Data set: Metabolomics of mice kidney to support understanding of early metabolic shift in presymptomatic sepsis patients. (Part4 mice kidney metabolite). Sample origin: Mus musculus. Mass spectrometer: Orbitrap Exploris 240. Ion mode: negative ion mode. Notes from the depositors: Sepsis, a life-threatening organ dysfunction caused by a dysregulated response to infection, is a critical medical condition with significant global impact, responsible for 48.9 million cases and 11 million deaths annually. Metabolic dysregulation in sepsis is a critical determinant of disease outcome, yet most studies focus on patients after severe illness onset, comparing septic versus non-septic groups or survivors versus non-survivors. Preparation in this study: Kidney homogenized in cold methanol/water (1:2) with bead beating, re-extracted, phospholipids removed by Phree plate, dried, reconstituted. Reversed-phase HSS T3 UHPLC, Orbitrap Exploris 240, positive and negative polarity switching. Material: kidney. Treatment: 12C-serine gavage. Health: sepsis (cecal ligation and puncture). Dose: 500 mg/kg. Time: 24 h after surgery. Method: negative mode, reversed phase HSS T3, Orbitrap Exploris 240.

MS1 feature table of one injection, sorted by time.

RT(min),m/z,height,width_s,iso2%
6.23,517.288,5.5e5,3,-
6.23,582.362,4.1e5,3,-
6.23,392.183,4.0e5,5,-
6.23,656.298,3.6e5,3,-
6.23,429.160,3.6e5,3,-
6.23,351.144,3.2e5,3,-
6.23,315.167,2.5e5,3,-
6.23,308.099,2.3e5,3,-
6.23,641.400,2.3e5,3,-
6.23,388.173,2.1e5,3,-
6.23,360.177,2.0e5,5,-
6.23,445.231,2.0e5,3,-
6.23,653.353,1.6e5,3,-
6.23,798.917,1.5e5,3,-
6.23,623.341,1.4e5,3,-
6.23,500.199,1.1e5,6,-
6.24,450.221,6.0e5,3,-
6.24,387.225,5.4e5,3,-
6.24,433.231,4.4e5,3,-
6.24,446.208,2.4e5,3,-
6.24,551.196,2.3e5,3,-
6.24,372.133,1.7e5,3,-
6.24,373.209,1.6e5,3,-
6.24,450.150,1.6e5,3,-
6.24,418.219,1.1e5,4,-
6.25,302.172,4.8e5,3,-
6.25,406.050,4.6e5,3,-
6.25,288.157,3.8e5,3,-
6.25,649.360,3.6e5,3,-
6.25,402.149,3.3e5,3,-
6.25,523.263,3.2e5,2,-
6.25,322.118,3.0e5,3,-
6.25,400.134,2.7e5,3,-
6.25,600.300,2.7e5,3,-
6.25,396.022,2.3e5,3,-
6.25,324.133,2.2e5,3,-
6.25,436.134,2.1e5,3,-
6.25,498.341,1.9e5,3,-
6.25,254.115,1.6e5,3,-
6.25,358.117,1.1e5,3,-
6.25,564.308,1.1e5,2,-
6.25,443.176,1.1e5,3,-
6.25,331.141,9.6e4,3,-
6.25,487.202,9.4e4,5,-
6.25,365.158,8.4e4,3,-
6.25,324.113,7.9e4,5,-
6.26,651.339,3.9e5,2,-
6.26,375.121,3.1e5,3,-
6.26,366.180,2.9e5,3,-
6.26,444.196,2.7e5,3,-
6.26,387.189,2.3e5,5,-
6.26,332.183,2.0e5,3,-
6.26,435.210,1.7e5,3,-
6.26,382.175,1.6e5,3,-
6.26,312.193,1.6e5,3,-
6.26,460.191,1.6e5,3,-
6.26,341.183,1.2e5,4,-
6.26,389.147,1.2e5,3,-
6.26,446.176,1.2e5,3,-
6.26,315.096,9.8e4,2,-
6.26,376.209,9.3e4,3,-
6.26,385.993,8.5e4,3,-
6.26,368.177,8.4e4,3,-
6.26,534.297,7.9e4,3,-
6.27,389.204,6.0e5,3,-
6.27,452.200,4.8e5,3,-
6.27,488.273,3.3e5,3,-
6.27,759.890,3.2e5,3,-
6.27,308.138,1.8e5,3,-
6.27,318.167,1.7e5,3,-
6.27,448.187,1.7e5,3,-
6.27,518.247,1.4e5,3,-
6.27,605.258,1.0e5,3,-
6.27,160.842,1.0e5,10,-
6.27,577.310,8.6e4,3,-
6.28,145.051,2.4e5,3,-
6.28,429.236,2.1e5,3,-
6.28,415.220,1.4e5,5,-
6.28,515.284,9.4e4,3,-
6.28,544.220,7.9e4,4,-
6.29,471.208,5.6e5,3,-
6.29,346.162,5.4e5,3,-
6.29,393.191,4.8e5,3,33
6.29,357.214,2.5e5,3,-
6.29,358.198,2.4e5,3,-
6.29,599.228,2.3e5,2,-
6.29,378.167,2.3e5,3,-
6.29,722.912,2.1e5,3,-
6.29,338.149,2.1e5,3,-
6.29,500.309,1.9e5,3,-
6.29,827.395,1.9e5,3,-
6.29,350.136,1.4e5,3,-
6.29,727.369,1.3e5,3,-
6.29,403.220,1.2e5,5,-
6.29,318.149,1.0e5,2,-
6.29,164.072,9.8e4,3,-
6.29,709.426,9.3e4,3,-
6.29,594.279,7.8e4,3,-
6.30,344.219,3.9e5,3,-
6.30,372.214,3.2e5,3,-
6.30,532.335,3.1e5,2,-
6.30,473.187,2.3e5,3,-
6.30,795.921,2.2e5,3,-
6.30,444.160,2.1e5,3,-
6.30,314.172,2.1e5,3,-
6.30,414.186,1.9e5,3,-
6.30,686.348,1.8e5,3,-
6.30,387.139,1.7e5,2,-
6.30,657.358,1.4e5,3,-
6.30,395.170,1.4e5,3,-
6.30,542.244,1.2e5,3,-
6.30,311.943,1.0e5,4,-
6.30,369.178,8.1e4,3,-
6.30,241.119,8.1e4,4,-
6.31,300.193,5.7e5,3,-
6.31,158.082,5.3e5,3,-
6.31,778.927,3.4e5,3,-
6.31,503.309,3.3e5,3,-
6.31,346.198,2.5e5,5,-
6.31,692.293,2.4e5,3,-
6.31,336.169,1.6e5,3,-
6.31,575.250,1.2e5,3,-
6.31,571.346,8.7e4,3,-
6.32,89.024,5.8e5,63,-
6.32,316.151,5.7e5,3,-
6.32,329.081,5.5e5,3,29
6.32,343.148,4.4e5,3,-
6.32,220.065,4.0e5,3,-
6.32,297.143,3.8e5,3,-
6.32,230.153,3.5e5,3,-
6.32,370.084,2.7e5,3,-
6.32,185.166,2.7e5,3,-
6.32,354.021,2.7e5,3,-
6.32,319.052,2.4e5,3,-
6.32,512.231,2.3e5,3,-
6.32,407.193,2.0e5,3,-
6.32,328.073,1.9e5,3,-
6.32,356.018,1.8e5,3,-
6.32,372.083,1.8e5,3,-
6.32,265.133,1.5e5,3,-
6.32,388.245,1.5e5,3,-
6.32,515.239,1.5e5,2,-
6.32,358.083,1.5e5,3,-
6.32,689.399,1.3e5,3,-
6.32,345.125,1.3e5,3,-
6.32,397.068,1.3e5,3,-
6.32,355.028,1.2e5,3,-
6.32,357.251,1.1e5,3,-
6.32,475.011,9.7e4,3,-
6.32,480.207,9.3e4,3,-
6.32,320.162,8.8e4,3,-
6.32,314.134,8.2e4,3,-
6.32,546.211,8.0e4,4,-
6.32,357.025,8.0e4,3,-
6.34,617.388,4.5e5,3,-
6.34,523.314,3.5e5,3,-
6.34,458.298,3.4e5,3,-
6.34,608.367,2.9e5,3,-
6.34,501.218,2.3e5,3,-
6.34,423.202,1.8e5,3,-
6.34,428.216,1.7e5,3,-
6.34,498.341,1.5e5,7,-
6.34,365.130,1.5e5,3,-
6.34,417.199,1.4e5,4,-
6.35,560.367,5.5e5,3,-
6.35,687.311,3.1e5,2,-
6.35,596.305,2.7e5,3,-
6.35,510.234,2.1e5,3,-
6.35,707.337,2.0e5,3,-
6.35,588.250,1.7e5,3,-
6.35,687.392,1.6e5,3,-
6.35,492.196,1.4e5,3,-
6.35,885.382,1.4e5,3,-
6.35,741.406,1.4e5,3,-
6.35,474.257,1.3e5,5,-
6.35,834.401,1.2e5,2,-
6.35,419.194,8.7e4,3,-
6.35,385.257,7.9e4,3,-
6.36,165.019,4.3e5,5,-
6.36,290.115,4.1e5,3,-
6.36,676.325,3.3e5,3,-
6.36,683.410,2.0e5,3,-
6.36,228.088,1.7e5,3,-
6.36,121.029,1.6e5,5,-
6.36,571.799,1.5e5,3,-
6.36,380.183,1.2e5,3,-
6.36,724.880,1.1e5,3,-
6.37,632.355,5.5e5,3,36
6.37,625.819,4.6e5,3,-
6.37,653.327,4.4e5,3,-
6.37,572.219,4.1e5,3,-
6.37,596.378,3.6e5,3,-
6.37,659.374,3.4e5,3,-
6.37,387.189,2.9e5,3,-
6.37,472.278,2.8e5,3,-
6.37,710.368,2.8e5,3,-
6.37,642.383,2.7e5,3,-
6.37,260.150,2.6e5,3,-
6.37,769.410,2.6e5,3,-
6.37,493.303,2.1e5,2,-
6.37,373.144,1.9e5,3,-
6.37,636.306,1.7e5,3,-
6.37,513.218,1.7e5,2,-
6.37,655.415,1.6e5,3,-
6.37,471.188,1.4e5,3,-
6.37,572.342,1.2e5,3,-
6.37,457.192,9.4e4,4,-
6.37,508.192,9.2e4,3,-
6.37,505.192,9.0e4,3,-
6.37,431.194,8.5e4,5,-
6.37,819.428,8.0e4,3,-
6.38,691.392,5.0e5,3,38
6.38,544.274,4.4e5,3,-
6.38,845.440,4.2e5,3,-
6.38,527.285,4.0e5,2,-
6.38,485.223,2.9e5,3,-
6.38,317.126,2.6e5,3,-
6.38,407.207,2.6e5,3,-
6.38,409.186,2.5e5,3,-
6.38,701.421,2.5e5,3,-
6.38,499.202,2.3e5,3,-
6.38,408.063,2.3e5,3,-
6.38,540.261,2.2e5,2,-
6.38,718.411,2.1e5,3,-
6.38,260.104,1.9e5,3,-
6.38,373.209,1.8e5,4,-
6.38,710.399,1.7e5,2,-
6.38,689.339,1.5e5,3,-
6.38,516.172,1.4e5,3,-
6.38,259.130,1.2e5,3,-
6.38,969.465,1.2e5,3,-
6.38,781.421,1.1e5,3,-
6.38,434.226,1.0e5,3,-
6.38,398.034,9.3e4,3,-
6.38,501.182,8.9e4,3,-
6.38,680.325,8.4e4,4,-
6.38,338.149,7.8e4,5,-
6.39,948.954,4.4e5,3,-
6.39,327.135,4.2e5,3,-
6.39,487.202,3.6e5,3,-
6.39,478.181,3.2e5,3,-
6.39,594.351,2.7e5,3,-
6.39,331.141,2.0e5,3,-
6.39,431.215,1.9e5,3,-
6.39,463.220,1.4e5,3,-
6.39,447.224,1.3e5,3,-
6.39,415.220,1.3e5,5,-
6.39,371.230,1.2e5,5,-
6.39,436.205,1.2e5,3,-
6.39,762.429,1.2e5,3,-
6.39,422.193,1.2e5,2,-
6.39,350.172,8.4e4,3,-
6.39,449.205,8.0e4,3,-
6.40,368.177,4.6e5,3,-
6.40,393.199,3.6e5,3,-
6.40,913.435,2.3e5,3,-
6.40,801.427,1.8e5,2,-
6.40,791.398,1.6e5,3,-
6.40,748.936,1.5e5,3,-
6.40,293.114,1.2e5,3,-
6.40,389.186,9.5e4,5,-
6.40,306.146,7.9e4,3,-
6.40,470.182,7.9e4,3,-
6.40,336.157,7.9e4,3,-
6.41,274.120,5.3e5,3,-
6.41,619.274,4.1e5,3,-
6.41,344.219,3.9e5,4,-
6.41,627.803,2.7e5,3,-
6.41,685.320,2.3e5,3,-
6.41,772.845,1.9e5,3,-
6.41,278.107,1.8e5,3,-
6.41,486.223,1.1e5,5,-
6.41,709.858,1.0e5,3,-
6.42,647.327,5.5e5,3,-
6.42,304.131,4.1e5,3,-
6.42,699.405,3.4e5,3,-
6.42,414.186,3.2e5,5,-
6.42,391.116,2.6e5,3,-
6.42,277.123,2.6e5,3,-
6.42,334.177,2.2e5,5,-
6.42,313.099,1.5e5,3,-
6.42,524.248,1.4e5,3,-
6.42,602.266,1.1e5,3,-
6.42,614.316,1.0e5,3,-
6.42,448.170,1.0e5,4,-
6.42,488.273,9.9e4,3,-
6.42,503.179,8.5e4,3,-
6.42,784.379,8.4e4,4,-
6.43,817.494,2.7e5,3,-
6.43,492.246,1.6e5,3,-
6.43,794.340,1.5e5,3,-
6.43,515.233,1.4e5,2,-
6.43,175.061,1.3e5,3,-
6.43,437.218,1.3e5,3,-
6.43,778.459,1.1e5,3,-
6.43,471.236,9.3e4,3,-
6.43,352.164,8.6e4,3,-
6.43,405.214,8.2e4,3,-
6.45,508.292,3.8e5,3,-
6.45,336.170,3.4e5,5,32
6.45,460.191,2.6e5,3,-
6.45,382.175,2.3e5,4,-
6.45,360.177,2.2e5,3,-
6.45,586.307,2.2e5,3,-
6.45,407.144,2.2e5,2,-
6.45,527.320,2.0e5,3,-
6.45,438.073,1.9e5,3,-
6.45,689.411,1.8e5,3,-
6.45,518.320,1.7e5,3,-
6.45,587.309,1.6e5,3,-
6.45,486.293,1.6e5,3,-
6.45,945.498,1.5e5,3,-
6.45,510.288,1.1e5,3,-
6.46,268.096,5.6e5,3,-
6.46,377.041,5.5e5,3,-
6.46,346.198,5.3e5,4,-
6.46,500.236,3.8e5,3,-
6.46,158.082,3.3e5,3,-
6.46,331.036,3.2e5,3,-
6.46,367.013,2.8e5,3,-
6.46,278.125,2.4e5,3,-
6.46,788.936,2.3e5,3,-
6.46,270.093,1.7e5,3,-
6.46,213.964,1.5e5,3,-
6.46,393.075,1.1e5,3,-
6.46,428.044,8.5e4,3,-
6.47,314.209,5.5e5,3,-
6.47,332.125,3.5e5,3,-
6.47,534.293,2.4e5,3,-
6.47,543.279,2.1e5,3,-
6.47,504.127,1.9e5,3,-
6.47,392.183,1.8e5,3,-
6.47,258.135,1.2e5,3,-
6.47,470.262,1.1e5,3,-
6.47,692.327,1.1e5,3,-
6.47,428.200,1.1e5,4,-
6.47,743.840,1.1e5,3,-
6.47,738.416,9.3e4,3,-
6.48,436.134,4.4e5,3,-
6.48,848.417,4.4e5,3,-
6.48,437.168,3.9e5,3,-
6.48,358.117,3.8e5,3,-
6.48,357.214,3.6e5,3,-
6.48,378.065,2.5e5,3,-
6.48,508.255,1.8e5,2,-
6.48,465.185,1.7e5,3,-
6.48,398.152,1.7e5,3,-
6.48,413.204,1.5e5,4,-
6.48,343.096,1.4e5,3,-
6.48,230.103,1.4e5,3,-
6.48,476.169,1.3e5,3,-
6.48,360.114,1.2e5,3,-
6.48,311.159,1.0e5,3,-
6.48,535.274,8.3e4,3,-
6.48,616.332,8.0e4,3,-
6.49,566.320,4.8e5,3,-
6.49,890.978,4.0e5,3,-
6.49,576.344,2.3e5,4,-
6.49,401.241,2.1e5,3,-
6.49,428.251,1.6e5,5,-
6.49,357.164,1.2e5,3,-
6.49,368.144,1.1e5,4,-
6.49,898.500,9.9e4,3,-
6.49,528.257,9.2e4,3,-
6.49,346.162,9.1e4,3,-
6.49,319.097,8.3e4,3,-
6.50,406.050,4.5e5,5,-
6.50,446.158,2.8e5,4,-
6.50,516.316,2.1e5,3,-
6.50,375.170,2.0e5,3,-
6.50,584.276,1.4e5,3,-
6.50,686.830,8.6e4,3,-
6.51,415.202,3.5e5,3,-
6.51,375.121,3.4e5,3,-
6.51,507.319,2.2e5,2,-
6.51,371.266,2.2e5,3,-
6.51,647.381,1.1e5,2,-
6.51,271.166,1.0e5,3,-
6.51,318.149,8.0e4,4,-
6.52,649.394,5.4e5,3,-
6.52,398.034,4.9e5,3,28
6.52,307.130,3.0e5,3,-
6.52,421.223,2.9e5,6,26
6.52,596.313,1.9e5,3,-
6.52,151.040,1.6e5,3,-
6.52,662.280,1.6e5,3,-
6.52,448.242,1.4e5,6,-
6.52,431.251,1.4e5,10,-
6.52,392.219,1.4e5,3,-
6.52,216.124,1.3e5,3,-
6.52,68.258,1.2e5,3,-
6.52,318.110,1.2e5,3,-
6.52,189.113,1.1e5,3,-
6.52,366.116,1.0e5,3,-
6.52,399.273,9.8e4,3,-
6.53,499.239,4.7e5,5,-
6.53,377.133,4.6e5,3,-
6.53,608.368,2.9e5,3,-
6.53,363.065,2.8e5,3,-
6.53,564.341,2.6e5,3,-
